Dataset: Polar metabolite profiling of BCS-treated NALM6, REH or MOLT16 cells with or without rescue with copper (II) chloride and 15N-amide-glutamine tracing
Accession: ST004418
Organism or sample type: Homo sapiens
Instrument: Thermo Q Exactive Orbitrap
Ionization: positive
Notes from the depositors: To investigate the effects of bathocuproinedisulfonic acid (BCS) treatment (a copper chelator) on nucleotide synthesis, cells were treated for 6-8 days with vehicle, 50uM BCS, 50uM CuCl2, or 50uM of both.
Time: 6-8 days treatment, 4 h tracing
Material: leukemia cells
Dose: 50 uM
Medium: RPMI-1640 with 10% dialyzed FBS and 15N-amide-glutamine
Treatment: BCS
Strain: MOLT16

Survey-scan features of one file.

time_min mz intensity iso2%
12.49 505.960 8.3e5 18
12.49 184.108 2.1e5 -
12.49 546.989 1.7e5 -
12.49 479.114 8.0e4 -
12.49 112.051 7.0e4 -
12.54 527.941 1.2e5 -
12.54 522.988 8.1e4 -
12.57 353.002 8.4e4 -
12.59 351.150 2.2e5 -
12.59 493.094 1.7e5 -
12.59 342.041 1.5e5 -
12.59 266.050 1.5e5 -
12.59 249.024 1.1e5 -
12.59 292.987 1.0e5 -
12.59 335.071 9.2e4 -
12.59 370.076 7.2e4 -
12.59 529.082 6.9e4 -
12.59 286.979 6.8e4 -
12.62 248.040 2.9e5 -
12.62 136.040 1.1e5 -
12.64 633.158 6.7e5 -
12.64 383.021 3.2e5 -
12.64 378.065 2.4e5 -
12.64 289.066 2.0e5 -
12.64 288.082 1.8e5 -
12.64 350.056 1.5e5 -
12.64 159.040 1.4e5 -
12.64 271.005 1.2e5 -
12.64 245.076 1.1e5 -
12.64 400.087 1.1e5 -
12.64 611.175 9.1e4 -
12.64 88.039 8.5e4 -
12.64 485.172 7.0e4 -
12.67 189.160 6.7e5 -
12.67 361.039 3.7e5 -
12.67 392.081 9.7e4 -
12.67 302.242 9.7e4 -
12.67 280.113 9.1e4 -
12.67 364.145 8.2e4 -
12.67 617.945 7.9e4 -
12.69 403.059 1.2e5 -
12.69 259.938 1.2e5 -
12.72 359.057 2.8e5 -
12.72 706.222 7.3e4 -
12.74 243.964 8.8e5 6
12.74 407.042 3.2e5 -
12.74 402.086 2.8e5 -
12.74 424.101 2.6e5 -
12.74 507.110 1.1e5 -
12.74 320.000 1.1e5 -
12.74 483.973 9.5e4 -
12.77 284.991 1.8e5 -
12.77 464.940 1.7e5 -
12.77 304.022 1.4e5 -
12.77 343.026 7.2e4 -
12.79 480.098 3.5e5 -
12.79 333.092 2.9e5 -
12.79 485.053 2.1e5 -
12.79 463.071 1.4e5 -
12.79 321.044 1.1e5 -
12.82 369.248 1.4e5 -
12.82 549.133 8.0e4 -
12.87 115.087 3.2e5 -
12.87 334.076 2.6e5 -
12.87 510.121 1.2e5 -
12.87 397.087 8.0e4 -
12.87 70.065 7.0e4 -
12.92 511.092 7.2e4 -
12.99 446.094 7.3e4 -
13.02 180.972 1.1e5 -
13.04 162.962 2.7e5 -
13.04 184.944 1.2e5 -
13.12 253.103 3.6e5 -
13.12 339.054 1.1e5 -
13.17 563.975 1.9e5 19
13.17 567.945 1.4e5 21
13.17 562.992 1.4e5 -
13.17 598.068 1.0e5 -
13.17 405.008 9.2e4 -
13.20 545.966 5.3e5 24
13.20 345.044 5.3e5 -
13.20 586.993 3.0e5 19
13.20 386.071 1.0e5 -
13.20 482.114 9.5e4 -
13.20 327.033 7.9e4 -
13.20 988.645 7.3e4 -
13.20 605.004 7.2e4 -
13.20 421.108 7.1e4 -
13.22 380.081 7.8e5 -
13.22 317.049 9.7e4 -
13.25 401.010 4.9e5 -
13.25 407.019 1.6e5 -
13.25 152.057 1.4e5 -
13.30 369.052 3.3e5 -
13.30 368.081 1.1e5 -
13.32 144.102 1.5e5 -
13.32 286.055 1.1e5 -
13.35 373.036 9.6e4 -
13.35 513.120 9.2e4 -
13.35 988.586 6.9e4 -
